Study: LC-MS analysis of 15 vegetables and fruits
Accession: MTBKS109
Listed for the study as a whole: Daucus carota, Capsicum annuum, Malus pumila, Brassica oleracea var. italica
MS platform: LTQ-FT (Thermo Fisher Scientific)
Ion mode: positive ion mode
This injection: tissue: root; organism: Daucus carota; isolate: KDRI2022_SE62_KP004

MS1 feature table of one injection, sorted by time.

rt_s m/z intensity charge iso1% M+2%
6059 426.231 8.4e3 - - -
6063 631.115 2.0e4 1 55 56
6063 593.157 1.4e4 - - -
6063 1286.155 1.0e4 - - -
6063 512.296 9.8e3 - - -
6063 702.213 9.1e3 - - -
6063 687.195 7.9e3 - - -
6066 546.597 1.9e4 - - -
6066 338.342 1.7e4 - - -
6066 736.473 1.4e4 - - -
6066 421.351 1.1e4 - - -
6066 547.363 8.5e3 - - -
6069 1072.311 5.2e4 - - -
6069 684.204 3.4e4 - - -
6069 658.517 2.0e4 - - -
6069 509.403 8.0e3 - - -
6069 667.178 6.8e3 - - -
6069 544.294 6.4e3 - - -
6071 377.326 1.5e4 - - -
6071 394.353 1.3e4 - - -
6071 737.231 1.1e4 - - -
6071 615.495 9.7e3 - - -
6071 834.619 7.8e3 - - -
6071 394.247 4.6e3 - - -
6074 675.748 3.5e4 - - -
6074 750.203 3.3e4 - - -
6074 562.951 1.4e4 - - -
6074 670.709 1.3e4 - - -
6074 614.336 8.4e3 - - -
6074 436.255 6.4e3 - - -
6077 280.263 2.5e4 - - -
6077 592.547 2.1e4 - - -
6077 466.267 9.5e3 - - -
6080 964.823 2.2e4 - - -
6080 610.563 2.0e4 - - -
6082 422.291 2.5e4 - - -
6082 405.264 2.5e4 - - -
6082 450.322 2.0e4 - - -
6082 475.319 1.7e4 - - -
6082 489.333 1.7e4 - - -
6082 303.232 1.7e4 - - -
6082 847.063 1.3e4 - - -
6082 355.286 8.7e3 - - -
6085 436.306 1.8e4 - - -
6085 426.235 9.9e3 - - -
6085 626.200 9.7e3 - - -
6085 598.344 7.5e3 - - -
6085 510.286 7.1e3 - - -
6085 524.299 6.8e3 - - -
6085 452.249 6.2e3 - - -
6085 364.343 5.9e3 - - -
6088 407.280 1.7e4 - - -
6088 401.292 7.7e3 - - -
6088 482.260 7.5e3 - - -
6091 748.641 2.3e4 - - -
6091 642.583 1.5e4 - - -
6091 1086.323 1.2e4 - - -
6094 657.568 1.6e4 - - -
6094 571.462 1.1e4 - - -
6094 594.163 7.9e3 - - -
6094 289.274 7.3e3 - - -
6097 839.164 1.0e4 - - -
6097 414.233 7.6e3 - - -
6097 428.256 6.3e3 - - -
6100 954.862 1.8e4 - - -
6100 198.185 1.5e4 - - -
6100 454.266 9.6e3 - - -
6100 611.606 8.1e3 - - -
6100 546.311 7.8e3 - - -
6103 336.326 5.1e4 - - -
6103 526.433 3.5e4 1 29 -
6103 674.482 2.0e4 - - -
6103 484.400 1.1e4 - - -
6103 584.321 8.6e3 - - -
6107 528.305 1.2e4 - - -
6110 670.699 1.3e4 - - -
6110 428.336 1.3e4 - - -
6110 478.268 4.9e3 - - -
6113 482.406 3.1e4 - - -
6113 686.191 1.1e4 - - -
6113 355.300 7.5e3 - - -
6113 671.546 6.4e3 - - -
6116 1250.168 2.0e4 - - -
6116 967.426 1.8e4 - - -
6116 280.263 9.7e3 - - -
6116 421.347 8.2e3 - - -
6119 1286.177 2.4e4 - - -
6119 267.268 1.1e4 - - -
6122 300.290 2.4e4 - - -
6122 438.379 1.7e4 - - -
6122 1288.167 1.6e4 - - -
6122 650.628 1.5e4 - - -
6125 675.749 3.5e4 - - -
6125 646.595 1.4e4 - - -
6125 443.331 8.4e3 - - -
6125 454.262 7.1e3 - - -
6127 614.487 1.2e4 - - -
6127 510.291 9.6e3 - - -
6127 550.325 7.2e3 - - -
6127 616.356 6.5e3 - - -
6129 1251.155 3.0e4 1 56 36
6129 488.268 1.1e4 - - -
6129 484.279 1.1e4 - - -
6129 472.280 5.7e3 - - -
6132 845.073 9.8e3 - - -
6132 355.284 9.1e3 - - -
6132 598.345 7.6e3 - - -
6132 694.628 4.5e3 - - -
6134 751.769 1.2e4 - - -
6136 1250.142 2.8e4 - - -
6136 494.297 1.1e4 - - -
6136 450.268 1.0e4 - - -
6136 955.857 9.9e3 - - -
6136 389.271 9.0e3 - - -
6138 939.871 2.0e4 1 33 -
6138 736.502 1.2e4 - - -
6138 651.636 8.0e3 - - -
6138 364.344 6.6e3 - - -
6140 1287.171 2.2e4 - - -
6140 749.419 9.7e3 - - -
6140 468.283 9.0e3 - - -
6142 1287.188 2.1e4 - - -
6142 391.285 1.2e4 - - -
6144 953.853 3.3e4 1 66 -
6144 526.431 9.9e3 - - -
6149 748.639 2.4e4 - - -
6149 508.307 1.1e4 - - -
6149 470.264 6.9e3 - - -
6149 392.228 6.6e3 - - -
6151 959.674 1.6e4 - - -
6151 562.950 1.0e4 - - -
6151 684.609 1.0e4 - - -
6151 542.260 1.0e4 - - -
6151 651.627 7.3e3 - - -
6151 614.334 6.7e3 - - -
6154 604.405 1.5e4 - - -
6154 401.289 5.8e3 - - -
6157 645.591 3.2e4 - - -
6157 484.401 1.4e4 - - -
6157 482.404 1.3e4 - - -
6157 414.231 6.2e3 - - -
6159 847.063 1.4e4 - - -
6159 492.298 6.7e3 - - -
6161 371.101 1.7e4 - - -
6161 694.636 7.2e3 - - -
6161 498.291 6.1e3 - - -
6163 519.138 5.7e4 1 45 26
6163 937.864 4.1e4 1 90 -
6163 554.176 3.6e4 - - -
6163 843.094 2.8e4 - - -
6163 747.086 2.6e4 - - -
6163 556.174 1.7e4 - - -
6163 537.150 9.4e3 - - -
6163 524.307 8.4e3 - - -
6166 352.321 4.8e4 1 22 -
6166 612.645 2.9e4 - - -
6166 1250.159 2.4e4 - - -
6166 1252.143 1.8e4 - - -
6168 537.535 2.2e4 - - -
6168 962.243 1.9e4 - - -
6168 615.792 1.7e4 - - -
6168 326.305 1.7e4 - - -
6168 412.255 1.1e4 - - -
6171 663.453 1.0e4 - - -
6171 522.297 9.8e3 - - -
6171 486.295 6.8e3 - - -
6173 848.632 1.6e4 - - -
6173 676.377 8.1e3 - - -
6173 666.496 5.3e3 - - -
6175 750.203 3.2e4 - - -
6175 964.824 2.3e4 - - -
6175 580.330 1.2e4 - - -
6175 422.236 8.2e3 - - -
6175 239.212 8.0e3 - - -
6175 408.260 5.7e3 - - -
6177 680.487 8.4e3 - - -
6177 426.233 8.4e3 - - -
6177 602.347 6.5e3 - - -
6179 486.287 9.2e3 - - -
6181 528.301 1.0e4 - - -
6181 520.317 7.0e3 - - -
6181 650.624 6.3e3 - - -
6184 466.266 1.1e4 - - -
6184 556.325 6.5e3 - - -
6186 512.304 1.0e4 - - -
6188 748.638 2.3e4 - - -
6188 736.501 1.5e4 - - -
6188 1251.140 1.3e4 - - -
6188 526.323 7.7e3 - - -
6188 584.330 5.4e3 - - -
6190 642.586 6.9e3 - - -
6190 414.235 6.8e3 - - -
6190 538.543 5.5e3 - - -
6193 540.449 1.3e4 - - -
6193 615.793 1.3e4 - - -
6195 951.828 1.2e4 - - -
6195 524.311 1.0e4 - - -
6195 522.308 7.9e3 - - -
6195 538.325 7.6e3 - - -
6197 508.300 8.4e3 - - -
6197 434.274 8.4e3 - - -
6197 568.336 7.0e3 - - -
6197 1073.270 4.9e3 - - -
6200 408.224 3.7e3 - - -
6202 496.421 1.9e4 - - -
6202 962.234 1.6e4 - - -
6202 751.770 1.2e4 - - -
6202 954.870 9.9e3 - - -
6202 422.236 8.2e3 - - -
6202 572.330 7.3e3 - - -
6204 618.418 1.3e4 - - -
6204 436.250 5.8e3 - - -
6204 612.370 5.7e3 - - -
6206 484.278 1.6e4 - - -
6206 542.316 1.4e4 - - -
6206 486.291 9.2e3 - - -
6206 582.352 8.4e3 - - -
6208 669.611 1.1e4 - - -
6208 566.326 7.4e3 - - -
6210 452.395 1.5e4 - - -
6210 749.422 9.3e3 - - -
6210 498.291 8.9e3 - - -
6210 470.268 8.2e3 - - -
6210 492.306 6.7e3 - - -
6212 546.602 1.4e4 - - -
6212 452.289 9.5e3 - - -
6212 506.297 8.5e3 - - -
6214 927.274 2.1e4 1 65 -
6214 408.369 7.4e3 - - -
6214 548.617 6.7e3 - - -
6217 924.272 4.6e4 1 84 80
6217 939.282 1.5e4 - - -
6220 615.789 1.4e4 - - -
6220 1251.176 1.3e4 - - -
6223 617.418 1.8e4 - - -
6223 848.632 1.7e4 1 63 -
6223 614.335 8.3e3 - - -
6225 938.289 1.9e4 1 88 67
6225 671.962 1.8e4 - - -
6225 536.316 7.5e3 - - -
6227 310.310 1.5e4 - - -
6227 526.321 1.3e4 - - -
6229 694.502 1.4e4 - - -
6231 498.286 1.1e4 - - -
6231 524.306 1.0e4 - - -
6231 480.284 9.9e3 - - -
6231 478.274 8.3e3 - - -
6231 267.268 7.6e3 - - -
6231 408.225 7.1e3 - - -
6231 428.337 6.7e3 - - -
6233 271.188 1.7e4 - - -
6233 694.492 1.1e4 - - -
6233 440.249 7.4e3 - - -
6236 748.638 2.0e4 - - -
6236 959.679 1.5e4 - - -
6236 670.714 1.3e4 - - -
6236 464.289 1.0e4 - - -
6236 583.413 9.9e3 - - -
6236 492.290 8.5e3 - - -
6238 964.821 2.0e4 - - -
6238 356.316 2.0e4 - - -
6238 760.574 1.6e4 - - -
6238 967.412 1.4e4 - - -
6238 663.457 1.0e4 - - -
6238 438.270 1.0e4 - - -
6238 512.303 7.6e3 - - -
6240 391.283 5.4e3 - - -
6244 953.857 1.2e4 - - -
6244 450.268 1.2e4 - - -
6244 602.342 8.1e3 - - -
6246 674.482 1.8e4 - - -
6246 524.307 1.1e4 - - -
6246 424.255 9.7e3 - - -
6246 514.289 8.5e3 - - -
6246 552.326 8.1e3 - - -
6248 486.287 9.2e3 - - -
6248 598.343 8.5e3 - - -
6250 468.281 1.5e4 - - -
6250 694.503 1.1e4 - - -
6250 428.249 9.3e3 - - -
6250 695.498 8.9e3 - - -
6252 716.553 2.0e4 1 68 -
6252 498.291 9.6e3 - - -
6252 488.268 6.5e3 - - -
6252 408.222 6.2e3 - - -
6254 550.326 6.9e3 - - -
6256 410.239 1.4e4 - - -
6256 751.777 8.8e3 - - -
6259 672.529 2.7e4 - - -
6259 1000.291 1.0e4 - - -
6259 736.505 1.0e4 - - -
6259 438.266 9.7e3 - - -
6259 452.284 8.7e3 - - -
6259 506.301 8.4e3 - - -
6261 843.093 2.7e4 - - -
6261 680.485 7.4e3 - - -
6261 1074.312 7.3e3 - - -
6261 564.334 7.2e3 - - -
6261 470.268 7.0e3 - - -
6261 396.255 6.4e3 - - -
6261 500.286 6.0e3 - - -
6264 508.308 1.0e4 - - -
6264 426.270 6.4e3 - - -
6264 408.373 6.1e3 - - -
6264 472.275 5.8e3 - - -
6267 962.249 1.6e4 - - -
6267 538.323 1.1e4 - - -
6267 414.235 8.7e3 - - -
6267 580.330 7.2e3 - - -
6267 616.358 6.7e3 - - -
6270 256.264 4.7e4 - - -
6270 568.549 3.6e4 1 50 -
6270 628.502 2.8e4 - - -
6270 297.290 2.8e4 - - -
6270 546.597 1.6e4 - - -
6270 436.253 6.7e3 - - -
6274 601.416 2.0e4 - - -
6274 937.857 1.3e4 - - -
6274 406.244 9.3e3 - - -
6274 582.351 7.8e3 - - -
6274 612.369 7.5e3 - - -
6274 390.248 6.6e3 - - -
6276 748.640 2.2e4 - - -
6276 494.298 1.2e4 - - -
6276 498.288 1.2e4 - - -
6278 967.410 1.5e4 - - -
6278 999.289 1.2e4 - - -
6278 645.596 1.1e4 - - -
6278 540.306 9.4e3 - - -
6278 524.309 9.3e3 - - -
6278 420.259 8.2e3 - - -
6278 478.263 7.2e3 - - -
6280 584.474 2.8e4 - - -
6280 998.299 1.3e4 - - -
6280 482.287 1.1e4 - - -
6280 480.283 1.1e4 - - -
6280 528.301 1.0e4 - - -
6280 434.274 1.0e4 - - -
6280 426.235 8.2e3 - - -
6280 490.310 7.1e3 - - -
6282 486.289 1.0e4 - - -
6282 1073.313 8.5e3 - - -
6282 462.275 5.4e3 - - -
6282 391.287 4.6e3 - - -
6285 562.950 1.1e4 - - -
6285 422.239 9.6e3 - - -
6285 496.276 9.5e3 - - -
6285 558.315 9.2e3 - - -
6285 424.253 8.6e3 - - -
6285 538.316 8.0e3 - - -
6285 506.294 7.7e3 - - -
6285 504.315 7.2e3 - - -
6287 540.448 2.6e4 - - -
6287 655.576 9.1e3 - - -
6287 510.294 8.7e3 - - -
6287 464.286 8.6e3 - - -
6287 448.258 7.7e3 - - -
6287 1075.333 6.1e3 - - -
6290 1120.614 1.3e4 - - -
6290 394.244 7.9e3 - - -
6290 584.334 5.8e3 - - -
6292 750.202 2.8e4 - - -
6292 846.062 1.4e4 - - -
6292 613.689 1.4e4 - - -
6292 839.167 1.3e4 - - -
6292 750.993 6.6e3 - - -
6295 815.213 4.2e4 - - -
6295 878.286 2.9e4 - - -
6295 454.265 1.1e4 - - -
6295 409.176 9.0e3 - - -
6298 673.220 2.8e4 - - -
6298 613.760 1.9e4 - - -
6306 354.318 3.3e4 - - -
6310 962.240 8.4e3 - - -
6310 239.081 5.0e3 - - -
6316 324.207 1.1e4 1 21 -
6316 275.992 5.4e3 - - -
6316 751.776 2.8e3 - - -
6316 846.071 2.8e3 - - -
6337 967.427 1.4e3 - - -
6339 747.090 2.2e3 - - -
6339 846.088 1.1e3 - - -
6352 1124.128 9.8e2 - - -
6361 846.071 1.1e3 - - -
6365 380.959 9.0e2 - - -
6370 751.772 9.8e2 - - -
6377 964.829 1.7e3 - - -
6379 959.672 1.5e3 - - -
6381 962.246 1.6e3 - - -
6390 299.061 3.3e3 - - -
6390 324.207 3.2e3 - - -
6394 847.073 1.2e3 - - -
6398 751.765 8.6e2 - - -
